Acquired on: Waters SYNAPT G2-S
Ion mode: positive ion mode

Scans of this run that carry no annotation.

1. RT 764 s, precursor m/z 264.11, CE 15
- medium, 5-25%: 81.0824, 214.0194, 228.1003, 177.1246, 151.1004, 58.0772, 116.0712, 110.0709, 169.1143, 93.0498, 122.9737, 82.0412, 102.9694, 248.1582, 111.1377, 207.1671, 94.0765, 114.1149, 150.1350, 138.0879, 228.0929, 105.0593, 134.0855, 222.1916, 84.0569, 120.0268, 171.0661, 200.0389, 180.1359, 121.0618, 66.0493, 210.0901
- large, 25-100%: 132.0782, 129.0862, 132.0885, 149.0784

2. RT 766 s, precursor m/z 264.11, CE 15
- large, 25-100%: 210.0859, 228.0941, 114.0677, 162.1117, 138.0919, 73.0597, 167.0968, 85.0422, 123.1062, 132.0786, 165.1197, 102.0878, 236.9329, 80.0610, 177.1232, 236.1076, 75.0082, 94.0864, 91.0695, 92.0744, 207.1299, 248.1789, 94.0752, 264.1138, 149.1307, 224.1476, 249.0714, 144.0751, 172.0169, 151.1166, 96.0902, 142.1460, 164.0808, 199.1062, 231.1274, 239.0893

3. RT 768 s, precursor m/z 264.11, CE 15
- large, 25-100%: 105.0849, 210.0850, 197.1012, 156.0782, 97.0409, 94.0776, 246.0991, 144.0797, 225.0738, 86.0346, 114.0776, 123.1030, 137.0831, 132.0896, 233.0845, 198.9958, 106.0763, 132.0797, 142.0919, 139.0977, 129.0849, 151.1085, 194.0238, 110.0748, 112.1233, 192.1562, 67.0673, 137.1189, 146.0744, 246.1082, 83.0989, 111.0555, 114.0673, 122.0835, 136.0768, 159.0989

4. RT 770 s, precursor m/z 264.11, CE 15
- medium, 5-25%: 158.0697, 198.0905, 221.1572, 138.0803, 124.1325, 141.9720, 160.1280
- large, 25-100%: 210.0858, 68.0628, 110.0731, 85.0398, 180.0656, 81.0457, 83.0987, 220.8941, 198.1736, 114.1148, 123.0958, 114.0786, 114.0677, 226.1235, 246.1011, 228.0966, 98.0906, 164.1286, 176.1189, 247.2488, 54.0464, 133.0777, 137.0854, 148.0987, 123.1301, 140.0827, 205.1535, 105.0852, 136.1267

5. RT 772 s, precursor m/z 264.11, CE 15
- large, 25-100%: 246.1041, 114.0684, 129.0864, 91.0708, 174.0695, 210.0873, 110.0734, 73.0598, 126.9612, 95.0988, 122.0740, 132.0766, 167.0935, 228.0987, 250.9824, 90.0643, 80.0617, 111.1064, 124.0540, 223.1036, 143.0916, 111.0650, 111.0791, 144.0786, 146.0751, 219.1351, 197.1044, 215.1127, 133.0838, 167.8958, 184.0462, 197.0892, 56.0737, 157.0750, 167.1027, 181.1052

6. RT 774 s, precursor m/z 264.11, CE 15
- large, 25-100%: 90.9638, 72.0557, 73.0597, 127.0749, 138.1148, 115.1233, 110.0849, 228.0945, 96.0551, 123.0791, 241.1302, 110.0789, 91.0697, 148.1004, 109.0886, 122.0578, 185.1035, 197.0522, 111.0769, 101.0319, 168.0984, 173.8630, 210.0805, 213.0176, 146.0710, 116.9868, 134.0957, 179.1382, 103.0684, 143.0684, 196.0711, 230.9906, 97.1134, 98.0720, 133.1029, 108.0557

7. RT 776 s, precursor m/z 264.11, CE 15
- large, 25-100%: 109.0889, 228.0971, 138.0656, 185.1030, 93.0836, 115.0519, 210.0841, 246.1244, 147.0660, 154.1742, 122.0829, 165.0831, 129.0863, 188.0905, 109.1139, 204.1373, 197.1027, 95.0974, 195.0084, 73.0574, 200.1066, 121.1147, 155.0968, 246.1047, 186.0844, 144.0744, 114.0680, 147.0118, 96.0574, 134.0952, 155.1441, 174.0890, 121.1002, 168.0757, 70.0781, 83.0266

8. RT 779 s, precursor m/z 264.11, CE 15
- large, 25-100%: 185.1038, 91.0698, 144.0780, 138.0677, 167.0939, 114.0669, 135.0800, 228.0970, 210.0876, 95.0980, 132.0792, 123.0542, 176.1188, 109.1123, 123.0670, 161.0951, 93.0809, 172.1016, 192.1340, 175.1608, 210.0810, 96.0566, 109.0676, 132.0876, 137.8851, 264.1137, 140.1302, 169.0773, 170.0676, 186.0856, 82.0709, 104.0647, 111.1041, 132.0578, 135.0692, 238.9714

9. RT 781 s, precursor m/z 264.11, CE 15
- large, 25-100%: 109.1128, 167.0948, 144.0666, 223.1216, 138.1148, 161.0979, 222.1458, 108.0550, 84.0509, 131.0702, 137.0856, 210.0841, 211.0828, 113.1218, 82.0403, 222.1998, 246.1005, 110.0739, 118.9798, 228.0994, 85.0401, 163.1235, 125.1180, 144.0764, 130.0011, 69.0451, 122.0738, 188.1244, 226.2628, 68.0614, 83.0227, 147.0664, 236.2217, 94.0794, 110.0872, 174.0669

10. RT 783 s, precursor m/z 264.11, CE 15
- medium, 5-25%: 189.0998, 245.1517, 97.0531, 155.9979, 235.0921, 134.0979, 166.1078, 189.0178, 213.0112, 147.0643, 186.0935, 210.0870
- large, 25-100%: 107.0630, 264.1140, 68.0616, 150.0656, 167.0944, 227.1115, 162.0657, 80.0623, 138.0915, 181.1054, 114.0682, 95.0732, 113.1186, 107.0664, 129.0859, 211.0900, 137.0339, 154.1185, 238.1189, 221.0987, 168.0940, 198.1058, 136.1013, 245.1230

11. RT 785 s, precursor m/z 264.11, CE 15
- medium, 5-25%: 165.1276, 239.0886, 144.0865, 225.1090, 174.1504, 199.0314, 225.0514, 134.0929, 173.0887, 228.0947, 204.1318, 165.1017, 179.1371, 110.1120, 246.1001, 212.0913, 126.1132, 58.0760, 108.0580, 112.1008, 186.0916, 137.1220, 138.0905, 164.1279, 250.2051, 113.1211
- large, 25-100%: 107.0606, 110.0731, 91.0700, 109.0655, 94.0781, 132.0776, 210.0865, 246.1103, 129.0855, 93.0499

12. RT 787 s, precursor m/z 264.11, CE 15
- large, 25-100%: 224.1300, 91.0700, 139.0955, 228.0952, 82.0433, 81.0568, 210.0856, 85.0418, 221.1847, 130.0860, 174.0630, 168.0713, 110.0737, 111.1057, 94.0772, 144.0775, 167.0935, 186.0911, 224.1016, 131.0705, 132.0778, 212.1623, 180.0766, 159.1287, 252.0949, 264.1136, 114.0688, 129.0860, 67.0673, 137.0181, 83.0230, 229.1010, 107.0991, 59.0605, 70.0757, 210.1472

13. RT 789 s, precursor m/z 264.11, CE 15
- medium, 5-25%: 184.0726, 145.8872, 68.0614, 147.1064, 137.0835, 61.0395, 113.1136, 185.1061, 210.2360, 159.1031, 234.1051, 131.0736, 124.1007, 196.0103, 82.0422, 91.0663, 175.0959, 177.0868, 220.1613, 137.0899, 128.9606
- large, 25-100%: 132.0788, 246.1059, 114.0709, 135.0687, 174.0901, 165.1252, 138.0923, 110.0857, 132.0556, 186.0879, 139.1094, 129.0845, 228.0943, 187.0947, 215.0991

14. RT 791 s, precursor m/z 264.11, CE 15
- large, 25-100%: 72.0569, 122.0833, 210.0883, 121.0926, 146.0711, 246.1703, 167.0913, 91.0705, 175.0714, 248.1148, 174.0814, 100.0745, 135.1047, 186.0866, 256.7780, 246.1039, 224.1639, 122.0734, 181.0782, 206.1306, 228.0941, 114.0678, 166.1293, 190.1199, 238.1134, 150.0942, 176.1558, 139.0517, 207.0824, 226.0051, 111.0910, 152.0825, 97.0421, 123.0037, 138.0699, 125.0838

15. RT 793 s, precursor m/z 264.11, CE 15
- medium, 5-25%: 211.0906, 183.0751, 161.0954, 110.0653, 146.0705, 186.0896, 226.1113, 105.0565, 125.0931, 107.0716, 174.0845, 193.1526, 67.9468, 126.0675, 132.0913, 173.0819, 248.1939, 222.0746, 73.0579, 125.1082, 138.0892, 140.1395, 198.0874, 69.0451, 238.1108, 241.1304
- large, 25-100%: 132.0775, 210.0838, 167.0933, 91.0702, 109.0887, 246.1250, 246.0999, 112.0531, 113.1226, 246.1382

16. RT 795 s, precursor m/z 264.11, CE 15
- medium, 5-25%: 81.0712, 111.0801
- large, 25-100%: 246.1030, 187.0838, 210.0871, 84.0593, 186.0845, 73.0601, 91.0711, 185.0994, 243.0250, 167.0926, 228.0974, 95.0611, 132.0872, 69.0456, 138.0661, 80.0610, 139.1370, 181.1051, 194.1501, 208.9538, 118.0800, 123.0730, 149.1443, 157.0626, 241.7451, 153.0786, 171.0798, 173.0910, 210.0276, 51.9519, 126.0685, 199.1070, 233.1484, 207.1264

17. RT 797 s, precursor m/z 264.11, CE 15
- medium, 5-25%: 108.0588, 127.0912, 178.0011, 111.1039, 96.0545, 182.0091, 183.0763, 213.0764
- large, 25-100%: 228.0960, 110.0862, 110.0717, 167.0927, 114.0793, 129.0862, 168.0783, 142.0671, 210.0833, 246.1048, 138.0977, 151.0978, 132.0800, 138.0923, 164.1295, 207.0855, 125.0702, 95.0575, 72.0577, 240.0956, 121.1027, 148.0979, 169.1096, 114.0673, 139.1094, 205.0714, 95.0724, 152.0827

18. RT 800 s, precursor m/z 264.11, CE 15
- large, 25-100%: 132.0748, 181.0607, 246.1033, 110.0735, 129.0824, 106.0694, 122.0750, 126.0673, 219.7706, 243.2490, 187.1086, 151.0992, 140.1056, 180.1049, 55.0304, 124.0729, 125.1177, 226.1152, 229.0092, 95.0609, 161.1002, 81.0474, 109.0895, 159.0900, 196.1057, 210.0802, 73.0575, 213.0201, 233.2180, 133.0729, 228.0929, 100.1253, 151.1151, 83.0240, 113.0855, 98.0810

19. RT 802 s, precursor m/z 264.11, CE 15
- medium, 5-25%: 153.0891, 234.1109, 67.0618, 121.1149, 123.0972, 172.0965, 107.0733, 190.1066
- large, 25-100%: 114.0699, 246.1010, 144.0778, 167.0941, 70.0768, 84.0587, 136.0971, 129.0858, 132.0777, 116.9823, 228.0945, 81.0472, 110.0085, 132.0510, 150.0657, 123.0678, 210.0886, 108.0706, 137.0802, 111.0672, 126.0656, 138.1160, 189.0933, 189.1161, 67.0552, 250.0893, 144.0679, 204.1614

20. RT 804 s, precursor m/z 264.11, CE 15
- medium, 5-25%: 193.1601, 86.0710, 156.0738, 197.1009, 135.0968, 187.9732, 181.1099, 133.8475, 154.1475, 182.0913, 111.0902, 114.0604
- large, 25-100%: 210.0837, 138.0929, 132.0900, 185.1025, 91.0703, 179.0980, 245.1186, 134.0837, 162.1202, 168.0754, 129.0863, 132.1125, 109.0878, 158.0690, 109.0770, 162.0325, 85.0420, 187.1075, 206.1509, 96.0931, 73.0444, 97.0396, 72.0565, 144.0757

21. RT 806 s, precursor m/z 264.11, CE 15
- large, 25-100%: 122.0827, 210.0860, 129.0864, 123.0655, 144.0773, 137.0853, 228.0949, 121.1144, 167.0914, 185.1015, 137.1062, 194.1482, 166.1307, 85.0422, 97.0889, 147.0682, 225.1228, 169.8686, 138.0871, 168.0746, 246.1070, 194.1094, 91.0705, 135.1047, 98.0717, 128.0795, 122.0748, 167.1191, 110.0722, 124.0493, 129.0796, 96.0772, 110.0836, 111.0785, 132.0792, 75.0384

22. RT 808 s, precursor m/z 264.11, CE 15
- large, 25-100%: 110.0722, 138.0928, 167.0909, 145.0640, 172.0839, 226.1068, 246.0976, 136.0978, 186.0816, 120.0680, 147.0798, 220.1261, 132.0556, 70.0418, 158.0268, 249.1989, 98.0717, 176.1164, 137.1188, 211.0188, 264.1120, 163.1099, 210.0786, 112.0505, 114.0674, 72.0575, 144.0825, 174.0661, 169.1122, 163.0942, 61.0383, 139.1192, 124.0274, 150.0649, 156.0683, 220.0012

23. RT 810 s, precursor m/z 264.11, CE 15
- large, 25-100%: 123.1045, 228.0933, 99.1037, 246.1042, 140.1418, 135.0689, 185.0939, 72.0575, 109.0656, 167.0920, 122.0724, 73.0584, 97.0421, 208.1542, 225.1093, 239.0848, 121.0885, 170.9935, 161.0564, 186.1025, 210.0894, 240.1308, 138.0902, 153.1255, 205.1525, 122.1110, 144.0773, 108.0581, 112.0898, 129.0845, 97.0911, 124.0883, 182.0695, 85.0893, 163.0638, 225.0211

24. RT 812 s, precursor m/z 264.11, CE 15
- medium, 5-25%: 84.0935, 150.1064, 167.1432, 182.0736, 83.0615, 150.8732, 175.0709, 236.0905, 180.1252, 226.0222, 157.0797, 234.0318, 73.0593, 94.0473, 94.0778, 163.1622, 195.1275, 202.1200, 126.1146
- large, 25-100%: 91.0686, 114.0668, 119.0740, 139.1224, 152.1204, 95.0990, 149.1468, 132.0780, 97.0884, 138.0669, 165.1193, 246.1039, 179.1341, 198.0856, 199.0971, 80.0610, 109.1135

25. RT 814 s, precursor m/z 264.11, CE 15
- large, 25-100%: 167.0931, 144.0770, 137.0833, 204.0895, 198.0892, 85.0421, 159.0960, 212.0950, 86.0730, 95.1001, 125.0937, 132.0878, 228.0971, 70.0759, 72.0566, 186.1009, 137.1212, 162.0662, 250.0824, 83.0747, 109.1138, 209.0995, 159.1028, 93.0627, 155.0893, 178.1218, 186.8732, 198.0998, 121.0547, 140.1291, 95.0953, 113.1195, 125.1202, 152.0822, 224.0631, 136.0976

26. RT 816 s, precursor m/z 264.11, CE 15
- medium, 5-25%: 137.1442, 181.0577, 181.1165, 163.1182, 196.0285
- large, 25-100%: 96.0574, 73.0594, 144.0765, 246.1016, 167.0920, 132.0779, 156.0744, 239.1355, 168.0788, 174.0863, 137.0812, 95.0727, 188.1516, 110.0844, 196.0686, 169.0540, 183.1722, 155.1264, 115.0522, 111.1295, 136.0842, 247.0642, 145.0899, 166.1198, 175.0689, 198.0870, 134.0741, 68.9069, 210.0941, 221.1547, 252.0249

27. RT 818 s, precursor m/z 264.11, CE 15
- large, 25-100%: 132.0795, 73.0598, 132.0875, 246.1089, 95.0625, 112.1001, 85.0437, 144.0772, 228.0942, 185.0909, 227.0914, 95.0951, 123.1052, 138.1149, 176.0874, 87.0436, 248.1921, 185.1037, 202.1199, 112.0869, 131.9650, 153.1270, 187.0745, 246.1795, 122.0727, 139.1022, 198.0898, 242.0439, 85.0602, 148.0099, 151.0974, 198.1054, 225.0902, 57.0818, 91.0344, 150.1155

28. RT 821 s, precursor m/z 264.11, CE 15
- medium, 5-25%: 72.0939, 144.0774, 55.0644, 138.0884, 68.0625, 153.1291, 91.0702, 140.1317, 207.1101, 249.1660, 227.1146, 93.0797, 121.0893, 165.0521, 97.0895, 108.0797, 201.1251, 248.1959, 123.0819, 123.1066
- large, 25-100%: 129.0867, 94.0795, 210.0889, 203.1167, 156.0774, 206.1014, 110.0728, 168.0726, 132.0805, 185.0979, 136.1021, 152.0825, 167.0930, 137.0829, 202.1213, 138.0653

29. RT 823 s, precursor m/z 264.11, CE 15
- medium, 5-25%: 98.9959, 107.0959, 179.1134, 211.0888, 225.0378, 129.1336, 140.1317, 124.0999, 179.0153, 206.1002, 226.0232, 230.0154
- large, 25-100%: 91.0712, 129.0854, 114.0682, 170.0852, 167.0919, 217.0950, 101.0372, 115.0507, 169.1082, 118.0524, 138.1144, 166.1315, 84.0536, 112.1014, 124.0728, 132.0898, 110.0858, 192.0772, 174.1112, 137.0829, 97.0873, 135.1172, 142.1438, 181.1576

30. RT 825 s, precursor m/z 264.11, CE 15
- medium, 5-25%: 134.9978, 149.1480, 153.1486, 167.0881
- large, 25-100%: 132.0785, 210.0856, 167.0949, 98.9969, 114.0682, 249.1401, 129.0858, 168.0769, 106.0746, 209.1002, 109.0897, 111.1020, 222.0863, 91.0711, 200.1031, 125.1203, 131.0713, 146.0748, 172.0849, 149.1073, 228.2621, 93.0560, 103.0575, 163.1010, 192.0965, 132.0892, 156.0757, 110.0859, 131.0935, 197.0948, 141.0136, 151.1324

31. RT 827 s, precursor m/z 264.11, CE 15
- large, 25-100%: 132.0785, 210.0858, 246.1048, 108.0580, 109.1137, 228.0921, 110.0723, 197.1009, 229.0982, 211.0190, 185.1023, 241.1068, 146.0683, 91.0704, 226.1210, 146.0847, 181.9895, 247.1656, 146.0735, 149.0821, 176.0208, 207.0289, 97.0552, 144.1074, 152.1311, 185.0219, 133.0913, 134.1080, 113.1180, 125.1105, 189.1151, 64.0641, 85.0381, 123.0699, 147.0790, 196.1962

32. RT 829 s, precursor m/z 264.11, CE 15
- large, 25-100%: 91.0704, 167.0936, 236.0501, 207.1703, 225.1396, 229.1265, 246.1034, 129.0858, 115.0514, 228.0966, 152.1334, 137.0813, 122.0834, 144.0780, 232.1653, 132.0674, 210.0855, 166.1217, 207.0821, 127.1358, 158.0551, 95.0758, 114.1533, 135.0918, 164.0568, 165.0856, 114.0656, 209.1062, 109.0612, 132.0785, 79.0652, 183.9895, 151.1586, 166.0952, 161.0919, 176.1368

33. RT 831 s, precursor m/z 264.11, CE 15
- medium, 5-25%: 122.0833, 125.1194, 163.0995, 258.8851, 70.0766, 110.0975, 175.9977, 102.9650, 117.0450
- large, 25-100%: 144.0773, 149.0815, 235.1434, 210.0846, 108.0816, 167.0918, 73.0588, 219.1724, 132.0790, 162.0674, 176.0954, 221.2110, 138.0676, 72.0570, 114.0688, 183.0786, 126.9952, 186.0993, 152.1311, 186.9121, 245.1230, 137.1222, 182.0914, 189.1007, 128.0659, 112.0997, 103.0482

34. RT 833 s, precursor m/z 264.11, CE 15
- large, 25-100%: 137.0829, 217.0098, 144.0803, 146.0835, 191.1653, 123.0668, 166.1454, 138.0673, 228.0932, 246.1034, 112.0968, 210.0878, 174.0894, 167.0936, 140.0845, 181.0896, 186.1041, 241.1269, 109.0866, 201.1174, 144.0764, 149.0521, 227.1244, 121.1126, 206.1495, 59.0615, 132.0775, 156.1242, 198.0871, 125.1080, 151.0706, 238.0959, 159.0764, 181.1020, 147.0648, 148.0902

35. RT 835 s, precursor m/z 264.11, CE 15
- large, 25-100%: 91.0686, 129.0847, 69.0457, 158.0716, 172.1373, 167.0931, 246.1033, 167.0096, 126.0672, 114.0650, 164.0026, 200.1076, 148.0555, 96.0552, 167.1333, 130.0647, 176.1223, 192.0743, 236.1135, 146.0948, 145.0821, 190.1617, 124.0907, 112.0505, 169.0856, 90.9597, 117.0675, 71.0255, 108.0570, 224.1013, 55.0654, 110.0851, 142.0604, 159.1018, 166.1431, 199.0016

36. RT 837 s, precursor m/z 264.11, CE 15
- large, 25-100%: 186.1076, 91.0694, 108.0804, 83.0216, 228.0937, 248.2495, 210.0842, 94.0777, 171.0892, 141.0667, 222.2282, 226.0996, 199.0873, 207.0851, 246.1038, 82.0777, 110.9239, 176.0662, 206.1483, 109.0657, 139.0988, 173.1246, 129.0849, 72.0932, 73.0600, 173.9999, 240.1093, 136.0813, 141.0228, 221.2348, 145.0815, 173.0334, 177.1232, 107.0733, 132.0685, 137.9232

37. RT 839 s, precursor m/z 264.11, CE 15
- medium, 5-25%: 175.0194, 186.0746, 237.0927, 247.1227, 72.0930, 205.1344, 126.1170
- large, 25-100%: 129.0869, 167.0928, 110.0736, 73.0603, 245.1178, 137.0932, 194.2003, 239.1086, 114.0773, 133.0901, 246.1050, 81.0456, 111.0752, 134.0781, 80.0633, 138.1149, 57.0553, 264.1086, 141.0210, 185.0522, 216.1192, 70.0400, 139.1091, 156.0792, 113.0858, 180.0153, 98.9989, 119.0981, 178.1358

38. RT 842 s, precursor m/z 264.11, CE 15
- large, 25-100%: 195.0997, 135.0777, 120.0836, 91.0690, 116.0851, 164.1128, 211.0986, 72.0923, 129.0845, 137.1163, 182.0980, 167.0967, 185.1079, 186.1017, 127.0688, 227.1146, 164.1269, 228.0939, 174.0448, 182.2095, 187.1004, 109.0611, 114.1151, 136.1098, 148.0463, 210.0869, 128.9628, 133.0926, 141.1646, 152.0814, 178.1468, 180.0859, 214.9966, 150.1134, 110.0746, 81.0833

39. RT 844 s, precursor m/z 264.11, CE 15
- large, 25-100%: 111.1041, 110.1082, 91.0709, 228.0946, 191.1148, 138.1211, 120.0682, 107.0722, 98.0814, 146.0694, 135.0665, 172.0941, 147.0608, 264.1078, 81.0466, 183.0777, 253.1102, 125.1179, 136.1015, 185.1071, 110.0750, 124.0522, 126.0659, 180.0889, 174.0876, 189.1224, 121.0906, 110.0944, 114.0659, 177.1491, 182.1535, 124.1103, 151.1215, 175.1467, 250.2103, 166.1378

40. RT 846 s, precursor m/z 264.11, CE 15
- medium, 5-25%: 110.0953, 118.0652, 123.0561, 154.1090, 163.1107, 180.0773, 185.1030, 208.0614
- large, 25-100%: 246.1054, 207.0790, 129.0889, 72.0569, 167.0915, 182.1269, 111.1011, 114.0664, 192.0739, 149.0938, 240.0055, 225.0941, 132.0811, 228.0947, 246.1005, 122.0646, 198.1241, 194.0327, 247.1084, 69.0468, 121.1170, 221.1213, 157.0195, 183.0964, 83.0231, 220.1312, 221.1363, 156.0890
